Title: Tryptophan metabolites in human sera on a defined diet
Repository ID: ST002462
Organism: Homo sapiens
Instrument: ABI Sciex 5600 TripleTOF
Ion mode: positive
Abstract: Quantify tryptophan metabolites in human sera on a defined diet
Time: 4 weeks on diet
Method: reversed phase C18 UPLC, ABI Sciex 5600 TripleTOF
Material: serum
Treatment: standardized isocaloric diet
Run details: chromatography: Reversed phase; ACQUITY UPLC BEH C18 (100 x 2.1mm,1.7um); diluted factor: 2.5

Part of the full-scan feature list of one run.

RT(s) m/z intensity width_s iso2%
741 381.325 3.5e2 18 -
741 491.371 3.3e2 21 -
741 239.187 3.1e2 23 -
741 425.358 2.8e2 12 -
741 301.177 2.3e2 28 -
741 69.998 1.9e2 99 -
741 396.317 1.9e2 21 -
741 275.190 1.8e2 28 -
741 441.344 1.6e2 25 -
741 263.190 1.4e2 28 -
743 124.975 5.9e2 18 -
743 404.314 5.3e2 14 -
743 307.184 4.9e2 18 -
743 293.204 4.7e2 23 -
743 409.269 4.5e2 9 -
743 136.074 4.3e2 32 -
743 396.285 3.2e2 14 -
743 269.167 2.9e2 9 -
743 325.198 2.8e2 18 -
743 321.202 2.2e2 18 -
743 241.130 2.2e2 23 -
743 91.061 2.1e2 62 -
743 97.961 1.9e2 18 -
743 90.514 1.8e2 46 -
743 377.783 1.7e2 18 -
743 239.261 1.6e2 23 -
743 234.116 1.6e2 62 -
743 111.090 1.5e2 32 -
743 391.251 1.4e2 37 -
743 84.050 1.1e2 69 -
745 213.169 6.0e2 14 -
745 235.193 5.4e2 28 -
745 215.148 3.5e2 14 -
745 366.265 3.4e2 16 -
745 266.201 3.3e2 30 -
745 277.245 3.0e2 32 -
745 69.049 2.2e2 133 -
745 373.228 2.0e2 23 -
745 84.003 1.6e2 159 -
745 336.165 1.5e2 39 -
745 368.223 1.5e2 21 -
745 143.971 1.5e2 37 -
745 423.246 1.4e2 25 -
745 311.277 1.3e2 23 -
745 137.109 9.0e1 12 -
745 293.167 6.8e1 18 -
750 207.194 5.3e2 9 -
750 189.183 3.2e2 16 -
750 408.351 3.1e2 16 -
750 393.264 2.1e2 16 -
750 372.225 2.0e2 28 -
752 237.210 5.2e2 14 -
752 220.201 5.0e2 14 -
752 380.287 4.1e2 11 -
752 309.199 3.7e2 18 -
752 362.308 3.5e2 7 -
752 277.171 3.5e2 14 -
752 201.183 3.3e2 16 -
752 143.118 3.3e2 11 -
752 491.280 2.9e2 16 -
752 123.127 2.7e2 30 -
752 384.366 2.5e2 25 -
752 367.252 2.5e2 18 -
752 323.179 2.3e2 23 -
752 249.208 2.0e2 14 -
752 213.130 1.9e2 32 -
752 188.073 1.8e2 28 -
752 94.072 1.3e2 46 -
752 85.946 7.2e1 14 -
754 55.011 3.0e2 83 -
754 135.129 2.9e2 14 -
754 333.205 2.2e2 23 -
754 235.154 1.6e2 18 -
754 395.249 1.3e2 46 -
754 207.157 1.0e2 18 -
754 70.996 8.9e1 14 -
757 398.387 5.3e2 9 -
757 253.204 4.8e2 14 -
757 368.280 4.8e2 14 -
757 239.114 4.4e2 9 -
757 205.177 4.3e2 18 -
757 351.327 4.0e2 21 -
757 371.861 4.0e2 14 -
757 393.342 3.4e2 23 -
757 193.141 3.3e2 32 -
757 169.136 3.1e2 11 -
757 262.282 3.0e2 11 -
757 194.137 2.9e2 37 -
757 179.123 2.5e2 34 -
757 273.197 2.1e2 110 -
757 113.971 1.9e2 18 -
757 276.261 1.8e2 55 -
757 311.180 1.6e2 41 -
757 107.093 1.6e2 34 -
757 199.187 1.5e2 14 -
757 137.143 1.2e2 16 -
757 183.119 1.2e2 41 -
759 381.268 5.7e2 14 -
759 225.168 4.0e2 14 -
759 370.298 3.7e2 37 -
759 269.276 1.9e2 37 -
759 165.105 1.4e2 14 -
759 380.316 1.2e2 18 -
761 319.224 3.3e2 41 -
761 337.236 2.6e2 28 -
764 279.261 3.1e2 32 -
766 491.360 6.4e2 14 -
766 184.091 5.2e2 57 -
766 265.207 4.5e2 18 -
766 130.060 2.8e2 18 -
766 371.142 2.6e2 175 -
766 163.163 2.0e2 14 -
766 374.272 1.7e2 28 -
766 199.114 1.6e2 60 -
766 167.122 1.2e2 23 -
768 53.016 5.3e2 53 -
768 181.140 3.3e2 16 -
768 61.043 2.8e2 69 -
771 118.134 5.2e2 11 -
771 147.128 3.3e2 18 -
771 150.141 2.6e2 78 -
773 252.259 4.2e2 16 -
773 351.322 4.2e2 48 -
773 263.189 2.1e2 34 -
773 181.102 1.7e2 69 -
773 403.826 1.5e2 32 -
773 270.307 1.1e2 14 -
777 396.287 2.1e2 16 -
780 329.267 4.9e2 14 -
780 269.204 3.0e2 25 -
780 172.149 2.1e2 39 -
780 280.262 1.6e2 18 -
780 200.185 1.1e2 28 -
782 375.330 3.3e2 14 -
782 203.199 3.3e2 7 -
782 125.106 2.9e2 25 -
782 135.128 2.8e2 16 -
782 409.264 2.3e2 39 -
782 375.257 2.0e2 23 -
782 421.310 1.7e2 18 -
782 259.195 1.1e2 14 -
782 188.072 9.3e1 37 -
784 317.207 1.9e2 9 -
784 336.165 1.6e2 28 -
784 378.369 1.4e2 18 -
784 367.216 1.4e2 16 -
784 239.262 1.1e2 32 -
787 429.352 4.8e2 16 -
787 404.323 3.0e2 34 -
787 356.333 2.7e2 57 -
787 398.807 2.7e2 48 -
787 350.333 2.6e2 60 -
787 393.338 2.4e2 28 -
787 251.226 2.4e2 39 -
787 123.091 2.3e2 25 -
787 365.270 1.8e2 41 -
787 95.092 1.7e2 30 -
787 301.174 1.5e2 14 -
787 355.325 1.5e2 18 -
787 390.813 1.3e2 18 -
787 433.313 1.2e2 14 -
787 406.337 1.1e2 21 -
789 254.274 5.9e2 28 -
789 217.126 5.8e2 28 -
789 124.097 4.9e2 30 -
789 153.140 4.0e2 7 -
789 136.123 3.6e2 23 -
789 161.146 2.8e2 14 -
789 199.114 2.1e2 18 -
789 164.159 1.9e2 34 -
789 227.223 1.9e2 14 -
789 351.824 1.8e2 51 -
789 143.972 1.8e2 18 -
789 391.880 1.5e2 18 -
791 415.363 6.3e2 9 -
791 359.260 5.9e2 14 -
791 337.272 4.9e2 9 -
791 478.382 3.8e2 41 -
791 111.125 3.6e2 11 -
791 425.814 3.5e2 14 -
791 334.347 3.4e2 14 -
791 400.816 2.9e2 16 -
791 237.171 2.9e2 18 -
791 383.345 2.8e2 18 -
791 363.255 1.5e2 28 -
791 169.102 8.6e1 25 -
794 325.234 4.9e2 18 -
794 362.309 3.9e2 18 -
794 253.168 3.2e2 11 -
794 299.325 3.1e2 44 -
794 309.237 2.9e2 21 -
794 451.427 2.1e2 23 -
794 351.215 1.9e2 55 -
794 433.414 1.7e2 23 -
794 337.239 1.7e2 11 -
794 297.274 1.6e2 30 -
794 322.308 1.5e2 28 -
794 372.141 1.3e2 16 -
794 377.342 8.9e1 18 -
796 213.168 4.7e2 9 -
796 469.342 3.8e2 25 -
796 241.203 3.0e2 28 -
796 421.385 2.8e2 14 -
796 494.374 2.8e2 21 -
796 363.289 2.2e2 18 -
796 295.219 1.6e2 16 -
796 384.871 1.3e2 32 -
798 363.218 2.2e2 18 -
798 209.174 1.2e2 18 -
798 256.290 1.1e2 34 -
800 243.236 4.0e2 16 -
800 255.222 2.8e2 28 -
800 339.325 1.2e2 30 -
800 406.382 9.7e1 18 -
803 437.249 5.1e2 18 -
803 337.203 4.4e2 30 -
803 172.149 4.3e2 14 -
803 319.227 4.1e2 16 -
803 453.395 3.8e2 18 -
803 351.253 3.5e2 34 -
803 307.220 3.5e2 23 -
803 291.227 3.0e2 18 -
803 420.807 2.8e2 30 -
803 236.191 2.6e2 18 -
803 123.109 2.4e2 11 -
803 368.227 2.1e2 14 -
803 177.143 1.5e2 9 -
805 495.888 5.7e2 16 -
805 400.317 4.9e2 21 -
805 108.089 4.2e2 16 -
805 214.202 3.6e2 11 -
805 349.223 2.3e2 25 -
805 405.338 2.0e2 34 -
805 321.242 1.3e2 25 -
807 465.357 6.2e2 9 -
807 358.348 4.9e2 11 -
807 391.374 4.5e2 32 -
807 385.376 4.5e2 16 -
807 282.278 3.8e2 23 -
807 449.341 3.6e2 21 -
807 399.815 3.4e2 14 -
810 415.320 5.8e2 16 -
810 407.825 5.3e2 9 -
810 437.302 5.3e2 18 -
810 383.349 5.3e2 11 -
810 419.362 4.0e2 101 -
810 473.365 2.7e2 18 -
810 463.392 2.6e2 16 -
810 382.313 2.3e2 18 -
810 366.340 1.8e2 21 -
810 347.259 1.6e2 18 -
810 255.258 1.5e2 18 -
810 363.223 1.3e2 23 -
810 276.262 1.1e2 16 -
812 452.327 4.5e2 25 -
812 251.190 4.4e2 14 -
812 447.397 4.3e2 18 -
812 373.314 4.2e2 14 -
812 367.250 4.0e2 11 -
812 366.272 3.9e2 21 -
812 361.312 2.8e2 23 -
812 395.377 2.3e2 18 -
812 466.372 2.2e2 18 -
812 299.291 1.9e2 39 -
812 367.341 1.9e2 69 -
812 477.406 1.7e2 21 -
812 283.292 1.5e2 21 -
812 165.105 1.1e2 23 -
814 429.420 3.8e2 23 -
814 311.255 3.7e2 14 -
814 350.341 3.2e2 7 -
814 149.146 2.9e2 25 -
814 442.341 1.7e2 14 -
814 165.179 1.2e2 18 -
814 179.195 1.1e2 21 -
814 289.281 1.1e2 23 -
817 390.339 3.3e2 14 -
817 455.422 2.7e2 23 -
817 405.378 2.4e2 30 -
817 447.433 1.9e2 21 -
817 341.342 1.5e2 18 -
817 421.377 1.2e2 14 -
819 494.886 4.2e2 14 -
819 421.808 1.8e2 41 -
819 343.169 1.6e2 41 -
819 484.390 1.2e2 14 -
821 313.314 2.0e2 21 -
821 285.233 1.2e2 23 -
823 266.201 6.1e2 14 -
823 198.204 5.7e2 12 -
823 175.164 4.3e2 12 -
823 173.148 4.2e2 14 -
823 108.089 4.1e2 34 -
823 208.190 3.8e2 12 -
823 181.176 3.6e2 14 -
823 163.163 3.4e2 12 -
823 197.173 3.0e2 9 -
823 299.253 2.9e2 18 -
823 179.160 2.9e2 32 -
823 364.324 2.2e2 48 -
823 451.993 2.2e2 9 -
823 214.202 2.1e2 12 -
823 203.185 1.9e2 78 -
823 420.804 1.5e2 32 -
823 192.167 1.3e2 9 -
823 164.161 1.1e2 14 -
823 81.075 1.1e2 23 -
826 431.433 5.3e2 12 -
826 368.356 4.9e2 14 -
826 441.348 4.7e2 21 -
826 191.161 4.0e2 12 -
826 222.203 3.8e2 9 -
826 249.196 3.3e2 14 -
826 411.385 3.0e2 12 -
826 343.281 2.4e2 30 -
826 372.404 2.1e2 18 -
826 345.251 1.6e2 16 -
826 225.207 1.3e2 39 -
828 406.320 4.5e2 14 -
828 381.319 1.7e2 16 -
828 300.179 1.4e2 25 -
830 397.354 6.0e2 7 -
830 345.316 2.6e2 21 -
830 329.268 2.2e2 14 -
830 371.200 1.4e2 14 -
833 324.248 5.1e2 14 -
833 255.258 5.1e2 9 -
833 414.833 4.3e2 14 -
833 499.045 2.9e2 18 -
833 357.844 2.5e2 69 -
833 423.817 2.1e2 129 -
833 219.231 1.9e2 16 -
833 368.230 1.6e2 21 -
833 153.104 1.4e2 18 -
833 118.132 1.1e2 120 -
833 139.124 1.1e2 23 -
833 241.201 9.8e1 25 -
833 279.123 6.7e1 23 -
835 486.020 6.0e2 7 -
835 456.666 5.1e2 14 -
835 498.912 4.6e2 12 -
835 484.368 4.3e2 11 -
835 495.460 3.9e2 9 -
835 469.690 3.2e2 9 -
835 392.818 3.2e2 14 -
835 159.152 2.9e2 39 -
835 449.415 2.8e2 32 -
835 490.903 2.7e2 14 -
835 383.331 2.7e2 18 -
835 485.372 2.6e2 14 -
835 368.224 2.5e2 85 -
835 309.236 2.5e2 37 -
835 363.221 2.3e2 14 -
835 423.313 2.2e2 92 -
835 307.297 1.9e2 14 -
835 359.334 1.7e2 28 -
835 145.135 1.6e2 60 -
835 433.416 1.6e2 34 -
835 436.390 1.5e2 18 -
835 420.367 1.5e2 16 -
835 115.120 1.2e2 32 -
837 293.240 6.1e2 18 -
837 335.255 6.0e2 9 -
837 379.251 3.8e2 11 -
837 441.990 3.2e2 11 -
837 282.308 2.8e2 32 -
837 265.206 2.1e2 23 -
837 255.225 1.7e2 28 -
837 404.832 1.7e2 71 -
837 261.248 1.7e2 34 -
837 449.339 1.6e2 18 -
837 421.304 1.5e2 18 -
837 99.976 7.1e1 28 -
840 465.442 4.1e2 18 -
840 476.897 3.9e2 11 -
840 415.200 3.6e2 9 -
840 487.408 3.0e2 18 -
840 453.359 2.3e2 14 -
840 426.333 2.3e2 16 -
840 463.395 1.9e2 25 -
840 401.326 1.9e2 18 -
840 241.277 1.1e2 34 -
842 327.289 4.4e2 14 -
842 454.882 3.0e2 11 -
842 249.210 2.5e2 21 -
842 339.253 2.2e2 11 -
842 155.121 2.2e2 39 -
842 251.225 1.8e2 14 -
842 427.645 1.7e2 14 -
842 481.370 1.3e2 9 -
842 239.113 1.2e2 16 -
842 100.964 8.6e1 28 -
842 92.044 7.2e1 23 -
844 407.434 4.0e2 16 -
844 425.445 2.8e2 14 -
844 457.410 2.7e2 7 -
844 408.438 1.9e2 14 -
844 236.191 1.8e2 48 -
846 432.866 2.1e2 9 -
846 404.323 2.0e2 60 -
